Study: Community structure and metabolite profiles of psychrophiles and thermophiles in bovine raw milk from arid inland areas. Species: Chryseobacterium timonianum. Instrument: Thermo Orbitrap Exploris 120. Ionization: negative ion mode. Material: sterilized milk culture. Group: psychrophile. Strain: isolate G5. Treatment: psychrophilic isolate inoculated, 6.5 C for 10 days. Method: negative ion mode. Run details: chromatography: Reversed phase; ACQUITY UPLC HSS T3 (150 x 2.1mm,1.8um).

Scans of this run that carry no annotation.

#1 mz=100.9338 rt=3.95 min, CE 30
59.0140 27
65.9503 11
73.0296 54
100.9339 100

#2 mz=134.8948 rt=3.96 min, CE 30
49.0340 1
92.0257 1
100.0187 1
134.8949 100

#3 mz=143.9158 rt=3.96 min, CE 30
71.0139 1
85.0309 1
92.9959 1
99.9260 100
100.9263 3
100.9339 2
143.9159 28

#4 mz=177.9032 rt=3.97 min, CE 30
56.0427 28
76.9510 27
177.9033 100

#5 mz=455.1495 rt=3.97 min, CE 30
80.7844 45
95.5840 40
98.3621 42
100.9338 100
102.9959 42
136.1394 51

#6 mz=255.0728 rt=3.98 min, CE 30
64.0088 42
98.0253 61
237.8706 100

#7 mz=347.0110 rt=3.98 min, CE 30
74.9346 78
79.2284 100
124.5118 94
132.3776 84

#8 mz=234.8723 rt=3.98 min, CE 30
59.0881 40
63.7336 35
219.7251 34
234.8721 100

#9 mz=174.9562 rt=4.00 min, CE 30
44.9983 20
59.0139 2
85.0296 3
86.0331 2
112.0488 6
118.9666 8
129.0558 2
130.0227 2
130.0594 7
146.0539 2
146.9615 100
155.9470 2
156.9448 3
174.9561 8

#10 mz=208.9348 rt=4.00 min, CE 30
50.4311 95
57.1899 92
68.1641 91
100.0981 100
133.9629 99

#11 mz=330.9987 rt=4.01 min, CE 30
60.2177 84
63.9487 86
88.0975 100
151.4212 79
198.9521 70

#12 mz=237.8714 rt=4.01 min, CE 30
66.9071 35
69.9124 37
98.0254 49
237.8717 100

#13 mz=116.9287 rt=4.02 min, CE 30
73.0297 1
99.9260 2
116.9288 100

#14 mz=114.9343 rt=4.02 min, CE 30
63.3420 6
80.4197 6
92.9984 8
114.9344 100

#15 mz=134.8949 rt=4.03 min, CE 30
44.0235 1
115.1075 1
134.8949 100

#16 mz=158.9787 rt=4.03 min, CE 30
114.9892 43
130.9838 100
150.1286 17
153.2854 13

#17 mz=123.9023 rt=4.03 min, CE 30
61.8756 8
70.7514 8
94.0295 9
123.9023 100

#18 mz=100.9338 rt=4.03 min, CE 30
52.9908 9
57.0347 17
59.0142 24
73.0298 62
100.9339 100

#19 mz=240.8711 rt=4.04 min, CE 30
64.1981 33
70.8515 26
115.5141 28
127.6849 29
237.1884 29
240.8724 100

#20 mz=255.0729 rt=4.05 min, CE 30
98.0249 49
98.0796 39
237.8715 100

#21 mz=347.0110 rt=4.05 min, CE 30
81.0214 64
130.9520 68
175.0192 69
347.0118 100

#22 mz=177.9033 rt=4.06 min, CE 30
83.1065 25
95.9537 32
147.1797 26
177.9036 100

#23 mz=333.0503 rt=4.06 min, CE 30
60.7911 12
71.8250 16
149.5152 14
154.9475 100
278.2666 14

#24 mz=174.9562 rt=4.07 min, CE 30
44.9983 20
59.0139 2
85.0297 3
86.0329 2
86.0696 2
111.0454 2
112.0490 6
118.9663 8
129.0562 2
130.0230 2
130.0593 7
146.9615 100
155.9472 2
174.9568 8

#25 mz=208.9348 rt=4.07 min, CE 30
61.3100 100
69.6723 80
70.1595 82
79.2694 77
98.4651 85
102.5454 79
108.0467 83
133.6260 90
134.9511 78
136.3948 85

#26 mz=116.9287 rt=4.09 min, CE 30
73.0297 1
99.9260 2
116.9288 100

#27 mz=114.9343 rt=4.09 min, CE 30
48.7906 7
50.1266 7
75.5450 7
96.9132 7
114.9345 100

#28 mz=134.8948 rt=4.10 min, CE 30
93.0349 2
120.0224 1
134.8950 100

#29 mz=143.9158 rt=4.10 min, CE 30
77.9146 5
99.9260 100
143.9154 28

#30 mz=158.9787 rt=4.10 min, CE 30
91.8830 17
102.9892 20
114.9892 39
130.9839 100

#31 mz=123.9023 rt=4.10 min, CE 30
63.0329 6
94.0302 7
123.9022 100

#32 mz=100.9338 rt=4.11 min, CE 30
57.0348 9
73.0298 32
100.9337 100

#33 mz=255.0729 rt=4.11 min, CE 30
79.9575 19
80.9654 19
98.0252 10
136.1768 7
156.0779 8
237.8701 17
255.0724 100

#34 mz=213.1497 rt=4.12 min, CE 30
56.9582 67
75.9852 65
84.0734 62
192.9010 63
213.1500 100

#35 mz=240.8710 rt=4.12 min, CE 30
50.5316 22
51.6417 24
55.8365 21
56.7798 21
72.0078 24
126.5890 23
155.7151 21
229.4818 21
240.8708 100

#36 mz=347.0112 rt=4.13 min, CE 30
50.5238 75
52.3211 83
57.7350 80
94.3950 73
226.4810 76
239.8686 81
347.0103 100

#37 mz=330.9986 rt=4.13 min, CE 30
50.2370 84
52.2499 90
54.2980 90
60.8661 88
101.7597 91
226.3057 95
237.1616 100

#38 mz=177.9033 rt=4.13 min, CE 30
46.3549 33
48.0962 31
62.3842 28
63.8181 32
76.3625 31
80.1243 34
177.9034 100

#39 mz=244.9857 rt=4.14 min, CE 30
55.1806 42
58.7528 38
92.3731 43
96.5516 44
146.1013 41
180.9886 100

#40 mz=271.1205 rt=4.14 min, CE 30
114.9348 67
122.0614 100
122.0718 37
141.8191 28
271.1209 80

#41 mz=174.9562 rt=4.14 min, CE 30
44.9983 19
59.0142 2
85.0299 2
86.0332 3
111.0456 2
112.0490 7
118.9666 9
129.0565 3
130.0231 2
130.0594 7
146.0543 2
146.9615 100
155.9477 2
174.9563 8

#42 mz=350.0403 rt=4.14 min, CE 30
59.8352 73
61.9884 100
102.4473 77
191.2784 100

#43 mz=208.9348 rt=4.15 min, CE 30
69.0083 93
79.0867 96
83.9552 97
155.9537 100

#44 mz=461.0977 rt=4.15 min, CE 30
71.9557 21
129.0560 26
173.0447 100
330.9980 55

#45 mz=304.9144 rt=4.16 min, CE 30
50.8718 29
64.5309 25
71.7257 29
115.1669 30
135.9423 30
165.7895 28
174.9566 100
214.4223 32

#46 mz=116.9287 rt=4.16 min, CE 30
73.0296 1
99.9260 2
116.9288 100

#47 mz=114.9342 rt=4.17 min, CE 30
51.7968 5
76.0343 5
114.9345 100

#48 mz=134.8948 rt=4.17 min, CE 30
134.0473 5
134.8670 8
134.8949 100
134.9384 1
135.0313 3
135.0453 4

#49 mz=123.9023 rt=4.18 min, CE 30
49.9117 7
55.9190 6
94.0299 10
113.0504 6
123.9025 100

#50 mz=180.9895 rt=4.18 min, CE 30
42.0885 80
47.2870 100
74.4905 89
100.3269 88
131.7985 84
134.6521 99
168.9923 90

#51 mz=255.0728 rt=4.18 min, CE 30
94.9025 37
98.0252 73
211.9801 43
237.8701 100
255.0690 40

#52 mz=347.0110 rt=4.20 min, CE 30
56.9585 54
62.3753 58
69.1837 73
168.9688 59
347.0119 100

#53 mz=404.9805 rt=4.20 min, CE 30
61.3265 92
136.7986 100
137.6907 79
240.1214 89

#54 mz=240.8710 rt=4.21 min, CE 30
62.0622 32
75.0642 25
197.1975 31
240.8718 100

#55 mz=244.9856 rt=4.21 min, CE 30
59.0143 5
105.0448 4
154.9479 10
180.9895 100
225.2546 4

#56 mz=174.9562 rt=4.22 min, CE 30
44.9983 22
59.0140 2
85.0299 2
86.0331 2
86.0693 2
101.0247 1
112.0489 8
118.9664 8
130.0232 2
130.0589 9
146.9615 100
155.9465 2
156.9452 3
174.9561 9

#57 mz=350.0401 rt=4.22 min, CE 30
61.9888 100
70.7629 51
86.7629 54
112.0927 62
132.0347 53

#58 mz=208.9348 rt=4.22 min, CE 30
57.3328 78
76.9706 96
104.7350 100
165.8100 84

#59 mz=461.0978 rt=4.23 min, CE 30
53.2413 68
55.9600 72
76.8055 73
79.7543 72
96.4002 71
261.2965 98
288.6801 100

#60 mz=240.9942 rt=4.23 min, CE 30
101.0627 70
196.1431 100
225.1509 89

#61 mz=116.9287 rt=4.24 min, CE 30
73.0297 1
99.9260 2
116.9288 100

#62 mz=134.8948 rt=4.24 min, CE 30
134.0474 5
134.8669 9
134.8949 100
134.9381 1
135.0314 3
135.0455 3

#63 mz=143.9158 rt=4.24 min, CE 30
99.9259 100
100.9262 7
143.9165 32

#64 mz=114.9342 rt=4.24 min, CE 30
42.2540 5
53.7117 5
57.7267 4
90.3331 5
114.9343 100

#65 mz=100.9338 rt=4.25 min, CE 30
57.0348 13
59.0141 12
73.0297 39
100.9337 100

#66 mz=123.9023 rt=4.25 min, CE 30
76.9907 6
94.0302 8
123.9025 100

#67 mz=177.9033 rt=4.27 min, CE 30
52.9960 27
72.9956 32
152.9832 26
156.1750 28
177.9041 100

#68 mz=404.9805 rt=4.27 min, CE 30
62.7829 68
76.2987 71
278.8412 100
398.6136 84

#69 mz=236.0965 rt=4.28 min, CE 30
65.8920 27
79.9578 47
83.7284 32
111.4207 32
135.4303 28
236.0977 100

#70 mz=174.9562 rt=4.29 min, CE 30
44.9983 23
85.0299 2
86.0692 1
111.0455 2
112.0487 7
118.9665 8
129.0559 2
130.0231 2
130.0591 10
146.0540 2
146.9615 100
155.9480 2
156.9451 3
174.9563 8

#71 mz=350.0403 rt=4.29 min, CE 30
58.2029 70
61.9885 100
70.8215 66
187.0593 64

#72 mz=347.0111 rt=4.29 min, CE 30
56.8282 39
65.8058 40
73.6031 39
81.4651 40
165.4620 38
198.2978 49
302.1688 50
347.0111 100

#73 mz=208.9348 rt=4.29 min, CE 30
52.0198 100
76.9703 94
83.9497 93

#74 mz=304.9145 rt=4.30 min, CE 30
52.6264 38
60.1664 47
66.6559 40
90.1979 34
107.6219 38
146.9630 43
174.9566 100
194.1009 36

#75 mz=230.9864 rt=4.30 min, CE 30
50.4993 74
138.0690 100

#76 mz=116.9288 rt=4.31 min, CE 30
73.0296 1
99.9259 2
116.9288 100

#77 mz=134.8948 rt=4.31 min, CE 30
92.0255 1
134.8949 100

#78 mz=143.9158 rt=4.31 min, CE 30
99.9261 100
129.0502 6
143.9162 27

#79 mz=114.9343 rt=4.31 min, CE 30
107.0396 7
114.9343 100

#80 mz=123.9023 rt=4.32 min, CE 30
43.8043 9
44.8965 10
49.2134 9
49.2166 11
71.2278 10
94.0304 16
123.9024 100

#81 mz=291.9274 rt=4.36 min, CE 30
51.7557 37
85.4916 34
96.6344 34
143.9020 100
147.7050 41

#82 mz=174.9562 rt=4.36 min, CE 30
44.9983 23
85.0301 2
99.9260 1
111.0459 2
112.0482 6
118.9665 10
129.0563 1
130.0235 3
130.0598 8
146.9614 100
147.0457 2
155.9479 2
156.9451 3
174.9562 10

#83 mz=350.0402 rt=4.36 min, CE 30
57.6236 72
59.6202 61
61.9885 100
63.0408 75
230.0910 60

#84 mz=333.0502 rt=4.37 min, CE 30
61.4659 20
154.3969 18
154.9472 100

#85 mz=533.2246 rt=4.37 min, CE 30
62.4279 55
64.3804 53
85.0297 80
86.3272 62
99.3319 53
103.0403 100
423.5604 59

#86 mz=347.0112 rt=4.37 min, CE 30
61.1191 36
79.1433 39
88.4298 35
123.1434 47
347.0122 100

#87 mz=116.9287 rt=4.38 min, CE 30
73.0298 1
99.9259 2
116.9288 100

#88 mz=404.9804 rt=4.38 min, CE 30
56.6154 71
108.4260 71
108.7799 82
116.9285 100
148.7365 68
163.0832 70
255.4556 74

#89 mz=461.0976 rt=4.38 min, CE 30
131.1668 87
239.1713 80
252.0647 100
361.2630 83

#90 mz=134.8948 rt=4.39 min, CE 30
60.9765 3
134.8950 100

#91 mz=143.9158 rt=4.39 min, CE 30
40.9727 7
79.9576 8
99.9259 100
143.9154 37
